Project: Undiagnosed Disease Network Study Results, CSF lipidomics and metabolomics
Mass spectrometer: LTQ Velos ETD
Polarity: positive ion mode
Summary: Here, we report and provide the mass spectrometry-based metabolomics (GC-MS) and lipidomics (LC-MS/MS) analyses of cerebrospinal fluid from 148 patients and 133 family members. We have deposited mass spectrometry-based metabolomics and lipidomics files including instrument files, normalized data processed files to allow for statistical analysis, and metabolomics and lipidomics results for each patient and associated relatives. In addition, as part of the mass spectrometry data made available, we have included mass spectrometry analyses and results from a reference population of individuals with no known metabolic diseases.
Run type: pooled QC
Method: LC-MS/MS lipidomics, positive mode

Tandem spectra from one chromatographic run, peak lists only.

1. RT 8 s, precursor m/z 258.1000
VS (over 60%) at m/z 98.932, 240.105, 241.177.
S (25 to 60%) at m/z 216.917.
M (5 to 25%) at m/z 117.151, 155.956, 168.105, 170.129, 171.097, 194.120, 212.061, 225.120, 226.152, 230.133.

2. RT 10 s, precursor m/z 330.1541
VS (over 60%) at m/z 207.110.
S (25 to 60%) at m/z 186.098.
M (5 to 25%) at m/z 124.086, 145.114, 165.073, 253.107, 257.981, 272.191, 284.310, 286.219, 289.071, 312.273, 313.196.
W (up to 5%) at m/z 192.975.

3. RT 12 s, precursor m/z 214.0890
VS (over 60%) at m/z 196.094, 197.170.
S (25 to 60%) at m/z 158.018, 168.038, 179.145.
M (5 to 25%) at m/z 97.094, 138.177, 156.975, 172.188, 178.189, 186.195.
W (up to 5%) at m/z 113.063, 142.090.

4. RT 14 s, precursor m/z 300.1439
VS (over 60%) at m/z 282.181, 283.114.
M (5 to 25%) at m/z 137.080, 165.113, 168.064, 240.157, 241.036, 254.261, 264.084, 272.144.
W (up to 5%) at m/z 84.977, 198.118, 228.232, 258.896.

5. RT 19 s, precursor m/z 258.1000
VS (over 60%) at m/z 241.054.
S (25 to 60%) at m/z 99.000, 216.892, 240.168.
M (5 to 25%) at m/z 74.029, 88.031, 182.100, 183.992, 186.136, 197.093, 198.124, 215.102, 221.899, 223.190.

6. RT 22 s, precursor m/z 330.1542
VS (over 60%) at m/z 207.205.
M (5 to 25%) at m/z 145.017, 186.066, 244.721, 258.156, 312.352, 313.187.
W (up to 5%) at m/z 238.279, 252.999, 266.983, 284.261, 289.879.

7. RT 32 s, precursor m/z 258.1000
VS (over 60%) at m/z 99.034, 241.138.
S (25 to 60%) at m/z 240.244.
M (5 to 25%) at m/z 104.047, 110.101, 157.974, 168.173, 173.208, 195.046, 198.192, 213.121, 216.117, 216.872, 223.052.

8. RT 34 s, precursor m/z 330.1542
VS (over 60%) at m/z 207.113.
S (25 to 60%) at m/z 186.012.
M (5 to 25%) at m/z 145.070, 186.959, 244.972, 258.191, 268.295, 269.206, 271.222, 272.187, 284.159, 289.159, 312.126, 313.224.

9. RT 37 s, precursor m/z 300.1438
VS (over 60%) at m/z 283.084.
S (25 to 60%) at m/z 282.175.
M (5 to 25%) at m/z 115.136, 164.969, 166.943, 168.165, 171.219, 199.999, 200.916, 254.158, 272.248.
W (up to 5%) at m/z 128.004, 258.951, 291.248.

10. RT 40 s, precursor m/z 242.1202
VS (over 60%) at m/z 224.070, 225.218.
S (25 to 60%) at m/z 137.076, 182.059, 201.030, 206.196, 214.144.
M (5 to 25%) at m/z 120.934, 128.913, 156.119, 183.122, 195.006, 196.173, 197.907.

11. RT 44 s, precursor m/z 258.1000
VS (over 60%) at m/z 98.919, 240.016, 241.057.
S (25 to 60%) at m/z 178.931, 216.991, 235.237.
M (5 to 25%) at m/z 123.058, 140.955, 170.064, 185.972, 198.092, 213.265, 223.121, 226.107.

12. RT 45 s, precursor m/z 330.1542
VS (over 60%) at m/z 207.075.
S (25 to 60%) at m/z 186.075, 313.179.
M (5 to 25%) at m/z 124.080, 145.124, 244.775, 255.137, 256.222, 258.247, 267.046, 271.009, 272.192, 289.229, 312.311.

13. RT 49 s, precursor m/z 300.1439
VS (over 60%) at m/z 282.224, 283.158.
M (5 to 25%) at m/z 140.073, 168.086, 211.900, 240.062, 240.874, 256.104, 265.179.
W (up to 5%) at m/z 106.089, 164.016, 199.976, 207.214, 247.166.

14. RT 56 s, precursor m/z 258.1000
VS (over 60%) at m/z 99.034, 241.243.
S (25 to 60%) at m/z 240.068.
M (5 to 25%) at m/z 123.066, 128.170, 154.915, 157.094, 171.111, 177.947, 186.094, 195.143, 198.775, 217.073, 226.146.

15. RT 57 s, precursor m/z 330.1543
VS (over 60%) at m/z 207.174.
S (25 to 60%) at m/z 186.087.
M (5 to 25%) at m/z 144.983, 253.087, 256.109, 267.018, 270.162, 271.231, 295.224, 296.220, 312.333, 313.204.
W (up to 5%) at m/z 202.913, 272.223.

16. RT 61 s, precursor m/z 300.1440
VS (over 60%) at m/z 283.055.
S (25 to 60%) at m/z 282.175.
M (5 to 25%) at m/z 143.037, 168.024, 212.940, 239.181, 240.042, 240.887, 241.893, 243.192, 254.244, 256.790, 259.272.
W (up to 5%) at m/z 126.060.

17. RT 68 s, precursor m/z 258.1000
VS (over 60%) at m/z 241.076.
S (25 to 60%) at m/z 98.973, 240.273.
M (5 to 25%) at m/z 76.072, 112.109, 175.985, 198.175, 199.095, 201.255, 212.124, 216.988, 223.084, 239.102.
W (up to 5%) at m/z 228.098.

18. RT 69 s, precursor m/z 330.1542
VS (over 60%) at m/z 207.074.
S (25 to 60%) at m/z 186.084, 312.239, 313.293.
M (5 to 25%) at m/z 144.921, 165.110, 169.207, 187.108, 258.189, 267.107, 269.069, 270.318, 288.186, 295.282.

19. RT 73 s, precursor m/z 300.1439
VS (over 60%) at m/z 282.273, 283.201.
S (25 to 60%) at m/z 168.020, 197.208.
M (5 to 25%) at m/z 158.905, 164.909, 207.217, 225.189, 241.095, 242.150, 254.255, 264.303, 265.319, 272.171.

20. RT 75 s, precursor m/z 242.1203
VS (over 60%) at m/z 224.052.
S (25 to 60%) at m/z 182.015, 225.130.
M (5 to 25%) at m/z 96.116, 111.129, 131.082, 156.144, 164.963, 170.048, 196.197, 197.192, 199.880, 200.980, 207.142.

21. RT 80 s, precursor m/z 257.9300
VS (over 60%) at m/z 241.156.
M (5 to 25%) at m/z 99.060, 167.977, 171.196, 216.156, 216.914, 221.980, 240.205, 243.055.
W (up to 5%) at m/z 143.042, 198.117, 227.214, 229.158.

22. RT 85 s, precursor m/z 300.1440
VS (over 60%) at m/z 283.138.
S (25 to 60%) at m/z 282.179.
M (5 to 25%) at m/z 106.032, 112.087, 114.104, 138.068, 167.927, 181.216, 211.090, 225.219, 236.921, 241.145, 251.832, 256.749.

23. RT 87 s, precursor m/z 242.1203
VS (over 60%) at m/z 182.058, 224.125, 225.219.
S (25 to 60%) at m/z 113.076, 154.125, 200.917.
M (5 to 25%) at m/z 80.998, 99.084, 152.936, 196.216, 200.074, 207.098, 208.125, 214.170.

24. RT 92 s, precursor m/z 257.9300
VS (over 60%) at m/z 241.066.
S (25 to 60%) at m/z 216.859, 240.258.
M (5 to 25%) at m/z 98.982, 103.067, 137.037, 169.187, 184.028, 210.946, 212.929, 213.984, 223.214, 225.160, 229.042.

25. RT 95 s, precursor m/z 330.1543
VS (over 60%) at m/z 207.060.
S (25 to 60%) at m/z 312.227, 313.211.
M (5 to 25%) at m/z 107.043, 145.182, 165.141, 168.954, 186.064, 206.091, 245.040, 253.146, 267.190, 272.238, 294.957.

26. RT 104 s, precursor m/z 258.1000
VS (over 60%) at m/z 99.038, 240.214, 241.090.
S (25 to 60%) at m/z 216.862.
M (5 to 25%) at m/z 129.173, 152.126, 200.194, 212.012, 216.046, 232.181.
W (up to 5%) at m/z 153.184, 169.171, 186.170, 199.014.

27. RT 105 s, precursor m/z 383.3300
VS (over 60%) at m/z 365.065.
S (25 to 60%) at m/z 284.899.
M (5 to 25%) at m/z 156.988, 323.091, 366.125.
W (up to 5%) at m/z 163.075, 225.186, 253.263, 263.038, 275.284, 321.160, 337.312, 347.336, 355.384.

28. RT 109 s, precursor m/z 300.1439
VS (over 60%) at m/z 282.187, 282.978.
M (5 to 25%) at m/z 138.045, 157.166, 159.145, 164.895, 168.058, 200.071, 212.219, 241.741, 245.092, 255.289, 265.254, 272.225.

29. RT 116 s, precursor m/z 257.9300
VS (over 60%) at m/z 241.134.
S (25 to 60%) at m/z 98.958.
M (5 to 25%) at m/z 106.129, 111.140, 137.031, 159.073, 198.137, 198.853, 200.099, 215.188, 216.981, 227.929, 230.085, 240.231.

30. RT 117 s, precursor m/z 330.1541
VS (over 60%) at m/z 207.075.
S (25 to 60%) at m/z 313.154.
M (5 to 25%) at m/z 144.886, 169.008, 186.136, 245.096, 272.202, 295.088, 312.166.
W (up to 5%) at m/z 96.956, 183.133, 240.196, 270.251, 321.786.

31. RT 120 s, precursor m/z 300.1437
VS (over 60%) at m/z 282.118, 283.217.
S (25 to 60%) at m/z 258.224.
M (5 to 25%) at m/z 99.045, 132.101, 165.197, 168.179, 202.047, 212.197, 214.912, 225.208, 241.193, 256.260, 272.300.

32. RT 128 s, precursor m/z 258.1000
VS (over 60%) at m/z 99.019, 241.131.
S (25 to 60%) at m/z 240.169.
M (5 to 25%) at m/z 95.107, 102.098, 106.021, 172.933, 198.104, 212.153, 213.186, 221.884, 222.996, 241.766.
W (up to 5%) at m/z 158.943.

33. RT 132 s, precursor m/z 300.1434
VS (over 60%) at m/z 282.088, 283.112.
S (25 to 60%) at m/z 256.208.
M (5 to 25%) at m/z 147.107, 168.076, 184.084, 197.086, 240.163, 246.983, 255.148, 257.177, 258.151, 270.178, 279.925.

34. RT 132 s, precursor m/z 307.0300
VS (over 60%) at m/z 181.026, 307.034.
S (25 to 60%) at m/z 127.015.
M (5 to 25%) at m/z 151.015, 195.042.

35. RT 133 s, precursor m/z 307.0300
VS (over 60%) at m/z 180.976.
S (25 to 60%) at m/z 126.947.
M (5 to 25%) at m/z 150.966, 195.013.
W (up to 5%) at m/z 289.120.

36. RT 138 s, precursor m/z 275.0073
VS (over 60%) at m/z 257.098.
S (25 to 60%) at m/z 163.081, 177.096, 215.007, 229.115, 234.203, 258.167.
M (5 to 25%) at m/z 169.150, 180.955, 187.078, 199.142, 211.084, 243.079, 247.198.

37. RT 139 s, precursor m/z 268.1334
VS (over 60%) at m/z 221.131, 249.101, 250.119.
S (25 to 60%) at m/z 222.126, 248.056.
M (5 to 25%) at m/z 136.002, 192.096, 193.118, 208.158, 220.075, 235.078, 236.066, 251.099.
W (up to 5%) at m/z 223.156.

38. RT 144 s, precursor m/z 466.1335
VS (over 60%) at m/z 114.066.
S (25 to 60%) at m/z 227.067.
M (5 to 25%) at m/z 127.015, 197.057, 353.075.
W (up to 5%) at m/z 393.085.

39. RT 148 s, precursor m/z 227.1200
VS (over 60%) at m/z 114.066, 127.015.
S (25 to 60%) at m/z 167.079.
M (5 to 25%) at m/z 137.068, 167.053.
W (up to 5%) at m/z 101.059.

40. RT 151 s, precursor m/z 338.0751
VS (over 60%) at m/z 321.054.
S (25 to 60%) at m/z 320.181.
M (5 to 25%) at m/z 86.982, 158.027, 189.108, 212.041, 225.051, 279.133, 296.161, 303.209, 306.006, 319.305, 329.068.
W (up to 5%) at m/z 251.108.

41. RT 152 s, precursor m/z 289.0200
VS (over 60%) at m/z 83.059, 176.997.
S (25 to 60%) at m/z 257.173.
M (5 to 25%) at m/z 112.899, 127.055, 147.175, 158.993, 162.962, 165.117, 207.058, 229.219, 256.288, 259.043, 271.228.

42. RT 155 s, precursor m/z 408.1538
VS (over 60%) at m/z 88.047.
M (5 to 25%) at m/z 321.084.
W (up to 5%) at m/z 295.144, 326.093, 348.208, 391.108.

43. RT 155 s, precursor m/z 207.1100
VS (over 60%) at m/z 133.055, 165.158, 189.144.
S (25 to 60%) at m/z 116.107, 143.002, 163.022, 190.092.
M (5 to 25%) at m/z 59.081, 106.996, 121.062, 131.002, 146.924, 171.115, 175.079.

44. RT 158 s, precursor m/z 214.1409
VS (over 60%) at m/z 151.048.
S (25 to 60%) at m/z 150.098.
M (5 to 25%) at m/z 114.094, 182.184, 186.164, 195.057, 196.177.
W (up to 5%) at m/z 133.065, 138.003, 138.963, 149.109, 168.156, 173.006.

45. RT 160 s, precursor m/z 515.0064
VS (over 60%) at m/z 186.995.
S (25 to 60%) at m/z 104.992, 268.998.
M (5 to 25%) at m/z 268.915.

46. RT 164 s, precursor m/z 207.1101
VS (over 60%) at m/z 164.161, 165.140, 189.237.
S (25 to 60%) at m/z 133.071, 134.930.
M (5 to 25%) at m/z 116.138, 121.024, 132.120, 143.058, 146.192, 148.961, 152.110, 166.182, 179.142.

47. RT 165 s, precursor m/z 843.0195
VS (over 60%) at m/z 678.888.
S (25 to 60%) at m/z 760.914.
M (5 to 25%) at m/z 514.947, 596.952.

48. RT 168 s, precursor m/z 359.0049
VS (over 60%) at m/z 359.005.
M (5 to 25%) at m/z 128.953, 195.006.
W (up to 5%) at m/z 150.009, 154.013, 182.971, 186.912, 189.907, 233.093, 271.094, 276.074, 277.078, 294.083, 311.144.

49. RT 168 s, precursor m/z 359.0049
VS (over 60%) at m/z 276.936.
S (25 to 60%) at m/z 271.145.
M (5 to 25%) at m/z 197.065, 211.075, 213.025, 213.965, 227.046, 284.002, 285.088, 299.102, 312.177, 323.186, 327.174, 341.163.

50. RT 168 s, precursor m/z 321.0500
VS (over 60%) at m/z 194.979.
S (25 to 60%) at m/z 126.956.
M (5 to 25%) at m/z 159.010, 233.033, 303.140.
W (up to 5%) at m/z 146.995, 165.023, 239.044, 275.061.

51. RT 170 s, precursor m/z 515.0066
VS (over 60%) at m/z 186.995.
S (25 to 60%) at m/z 104.992, 268.998.
M (5 to 25%) at m/z 268.915.

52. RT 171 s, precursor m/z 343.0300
VS (over 60%) at m/z 255.155.
S (25 to 60%) at m/z 211.169, 268.302, 269.244, 311.078, 325.186.
M (5 to 25%) at m/z 181.091, 197.200, 222.991, 261.125, 275.144, 279.732, 282.259, 307.022.

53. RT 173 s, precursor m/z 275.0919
VS (over 60%) at m/z 125.057.
S (25 to 60%) at m/z 173.024.
M (5 to 25%) at m/z 128.953, 143.068, 275.092.

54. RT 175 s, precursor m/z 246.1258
VS (over 60%) at m/z 164.947, 185.979, 228.135, 229.092.
S (25 to 60%) at m/z 143.155, 184.164, 187.016, 211.120, 214.156.
M (5 to 25%) at m/z 171.164, 176.003, 201.127, 203.999, 218.136.

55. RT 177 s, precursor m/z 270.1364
VS (over 60%) at m/z 227.195.
M (5 to 25%) at m/z 103.036, 120.017, 174.069, 209.046, 210.241, 238.063, 252.166, 253.165.
W (up to 5%) at m/z 139.003, 168.110, 194.159, 195.103, 200.152.

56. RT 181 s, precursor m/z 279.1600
VS (over 60%) at m/z 146.063.
M (5 to 25%) at m/z 149.023.
W (up to 5%) at m/z 174.149.

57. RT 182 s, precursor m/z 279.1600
VS (over 60%) at m/z 145.951.
S (25 to 60%) at m/z 205.020.
M (5 to 25%) at m/z 148.938, 261.071.
W (up to 5%) at m/z 174.037.

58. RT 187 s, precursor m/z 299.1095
VS (over 60%) at m/z 282.230, 283.065.
S (25 to 60%) at m/z 168.145.
M (5 to 25%) at m/z 135.069, 170.160, 180.988, 184.182, 225.162, 229.197, 240.176, 257.145, 258.187, 264.172, 268.179.

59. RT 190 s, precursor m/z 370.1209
VS (over 60%) at m/z 322.167.
S (25 to 60%) at m/z 338.083.
M (5 to 25%) at m/z 156.010, 294.112, 351.928.
W (up to 5%) at m/z 149.917, 323.130, 353.219.

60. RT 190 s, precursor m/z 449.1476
VS (over 60%) at m/z 393.086.
S (25 to 60%) at m/z 328.833, 337.023.
M (5 to 25%) at m/z 260.992, 288.858, 430.803.
W (up to 5%) at m/z 164.930, 226.887.

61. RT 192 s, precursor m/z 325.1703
VS (over 60%) at m/z 262.069, 280.087.
S (25 to 60%) at m/z 307.162.
M (5 to 25%) at m/z 108.992, 289.120.
W (up to 5%) at m/z 115.986, 263.008, 265.157, 291.155.

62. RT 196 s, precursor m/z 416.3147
VS (over 60%) at m/z 398.366, 399.207.
S (25 to 60%) at m/z 216.117, 319.001.
M (5 to 25%) at m/z 271.180, 337.210, 357.315, 358.148, 365.326, 370.290, 380.322, 393.373, 399.947, 407.321.

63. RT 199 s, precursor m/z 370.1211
VS (over 60%) at m/z 322.146.
S (25 to 60%) at m/z 338.095.
M (5 to 25%) at m/z 156.057, 294.207, 323.194.
W (up to 5%) at m/z 157.052, 352.011.

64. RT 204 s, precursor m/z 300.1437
VS (over 60%) at m/z 86.050.
S (25 to 60%) at m/z 283.146.
M (5 to 25%) at m/z 122.988, 168.092, 219.997, 254.235, 255.131, 268.236, 282.160.
W (up to 5%) at m/z 114.924, 132.943, 244.138, 264.156, 272.199.

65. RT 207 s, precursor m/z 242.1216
VS (over 60%) at m/z 168.057.
S (25 to 60%) at m/z 186.068.

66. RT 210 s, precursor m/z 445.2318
VS (over 60%) at m/z 271.205.
S (25 to 60%) at m/z 284.870, 343.131, 364.838, 428.132.
M (5 to 25%) at m/z 142.947, 145.104, 218.860, 253.197, 283.937, 300.144, 341.016, 346.843, 417.150.

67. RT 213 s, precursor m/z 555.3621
VS (over 60%) at m/z 298.113, 423.250.
S (25 to 60%) at m/z 341.251.
M (5 to 25%) at m/z 166.048, 216.031.

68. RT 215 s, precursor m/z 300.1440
VS (over 60%) at m/z 300.144.
S (25 to 60%) at m/z 282.031, 283.246.
M (5 to 25%) at m/z 237.098, 268.079.
W (up to 5%) at m/z 137.127, 170.071, 225.003, 240.149, 244.102, 245.131, 254.297, 256.015, 283.980.

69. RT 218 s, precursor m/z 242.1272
VS (over 60%) at m/z 185.998.
M (5 to 25%) at m/z 167.963, 182.094, 224.023, 225.109.
W (up to 5%) at m/z 149.953, 196.141, 206.052, 210.118.

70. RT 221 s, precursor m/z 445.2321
VS (over 60%) at m/z 271.238, 427.118, 429.104.
S (25 to 60%) at m/z 428.025.
M (5 to 25%) at m/z 253.130, 343.159, 347.027, 357.266, 363.133, 385.664, 389.238, 399.321, 409.276, 436.738.

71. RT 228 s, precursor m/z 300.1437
VS (over 60%) at m/z 282.205, 283.181.
S (25 to 60%) at m/z 254.151.
M (5 to 25%) at m/z 213.142, 226.178, 236.156, 240.237, 240.954, 242.048, 253.258, 258.257, 268.320, 269.919, 272.226.

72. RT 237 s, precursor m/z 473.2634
VS (over 60%) at m/z 244.963, 431.820.
S (25 to 60%) at m/z 413.003, 454.389, 455.257, 456.319.
M (5 to 25%) at m/z 339.282, 341.209, 371.254, 373.304, 375.101, 391.274, 415.140, 437.370.

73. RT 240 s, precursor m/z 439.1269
VS (over 60%) at m/z 195.024, 313.173.
S (25 to 60%) at m/z 383.060.
M (5 to 25%) at m/z 283.217.
W (up to 5%) at m/z 164.981, 421.271.

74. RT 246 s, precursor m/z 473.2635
VS (over 60%) at m/z 455.977.
S (25 to 60%) at m/z 245.040, 295.059, 371.211, 380.306, 413.442, 417.401, 437.270, 443.224, 454.913.
M (5 to 25%) at m/z 304.120, 329.090, 372.044, 401.374.

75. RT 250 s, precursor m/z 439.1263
VS (over 60%) at m/z 313.042.
S (25 to 60%) at m/z 194.937.
M (5 to 25%) at m/z 283.013, 382.943.

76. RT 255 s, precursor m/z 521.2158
VS (over 60%) at m/z 502.704, 503.537, 521.220.
S (25 to 60%) at m/z 264.211, 303.213, 461.437, 463.103, 465.167, 485.262, 504.340.
M (5 to 25%) at m/z 231.029, 301.285, 420.896, 423.160.

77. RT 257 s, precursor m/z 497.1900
VS (over 60%) at m/z 195.041, 440.131, 441.133, 497.196.
S (25 to 60%) at m/z 196.045, 314.123, 370.185, 371.188.
M (5 to 25%) at m/z 181.026, 197.046, 313.119, 315.125, 369.182, 439.127.

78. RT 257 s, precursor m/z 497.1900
VS (over 60%) at m/z 440.134, 441.078.
M (5 to 25%) at m/z 370.180, 371.194, 439.147.
W (up to 5%) at m/z 194.999.

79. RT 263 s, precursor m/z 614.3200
VS (over 60%) at m/z 227.068, 401.208.
S (25 to 60%) at m/z 527.215.
M (5 to 25%) at m/z 127.016, 141.012, 189.030, 197.056, 241.063, 245.094, 351.014, 425.027, 442.856, 485.029, 584.991.

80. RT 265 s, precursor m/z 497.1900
VS (over 60%) at m/z 195.041, 440.131, 441.133, 497.196.
S (25 to 60%) at m/z 196.045, 370.185, 371.188.
M (5 to 25%) at m/z 181.026, 197.046, 313.119, 314.123, 315.125, 369.182, 439.127.

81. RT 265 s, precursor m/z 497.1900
VS (over 60%) at m/z 440.176, 441.126.
M (5 to 25%) at m/z 370.208, 371.205, 439.244.
W (up to 5%) at m/z 195.020.

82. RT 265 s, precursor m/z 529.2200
VS (over 60%) at m/z 127.015, 227.068, 403.214.
S (25 to 60%) at m/z 228.071, 229.072, 245.094, 246.097, 401.208.
M (5 to 25%) at m/z 129.020, 189.031, 197.057, 241.062, 247.099, 402.212.

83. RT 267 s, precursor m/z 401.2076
VS (over 60%) at m/z 245.031.
S (25 to 60%) at m/z 188.977.
M (5 to 25%) at m/z 345.072.
W (up to 5%) at m/z 241.007, 301.085.

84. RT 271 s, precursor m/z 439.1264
VS (over 60%) at m/z 195.036, 313.167.
S (25 to 60%) at m/z 383.064, 439.129.
M (5 to 25%) at m/z 283.075.
W (up to 5%) at m/z 164.939.

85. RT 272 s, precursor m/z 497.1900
VS (over 60%) at m/z 440.131, 441.133, 497.196.
S (25 to 60%) at m/z 195.042, 196.045, 370.185, 371.188.
M (5 to 25%) at m/z 181.026, 197.046, 313.119, 314.123, 315.125, 369.182, 439.127.

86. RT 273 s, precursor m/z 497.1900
VS (over 60%) at m/z 440.120, 441.063.
M (5 to 25%) at m/z 370.172, 371.153, 439.183.
W (up to 5%) at m/z 194.996.

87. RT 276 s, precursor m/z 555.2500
VS (over 60%) at m/z 496.117, 497.138.
S (25 to 60%) at m/z 495.123.
W (up to 5%) at m/z 429.197.

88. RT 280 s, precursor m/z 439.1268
VS (over 60%) at m/z 195.015.
S (25 to 60%) at m/z 383.056.
M (5 to 25%) at m/z 313.137.
W (up to 5%) at m/z 164.964.

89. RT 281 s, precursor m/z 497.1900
VS (over 60%) at m/z 195.041, 441.133.
S (25 to 60%) at m/z 196.045, 197.046, 440.131, 497.196.
M (5 to 25%) at m/z 165.031, 181.026, 245.094, 246.097, 314.123, 370.185, 371.188, 439.128.

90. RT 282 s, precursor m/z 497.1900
VS (over 60%) at m/z 440.136, 441.092.
M (5 to 25%) at m/z 194.996, 439.158.

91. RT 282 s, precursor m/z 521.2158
VS (over 60%) at m/z 303.208, 503.379, 504.329.
S (25 to 60%) at m/z 423.233, 463.240.
M (5 to 25%) at m/z 163.118, 265.945, 329.204, 361.257, 401.211, 453.288, 460.937, 469.724, 502.072.
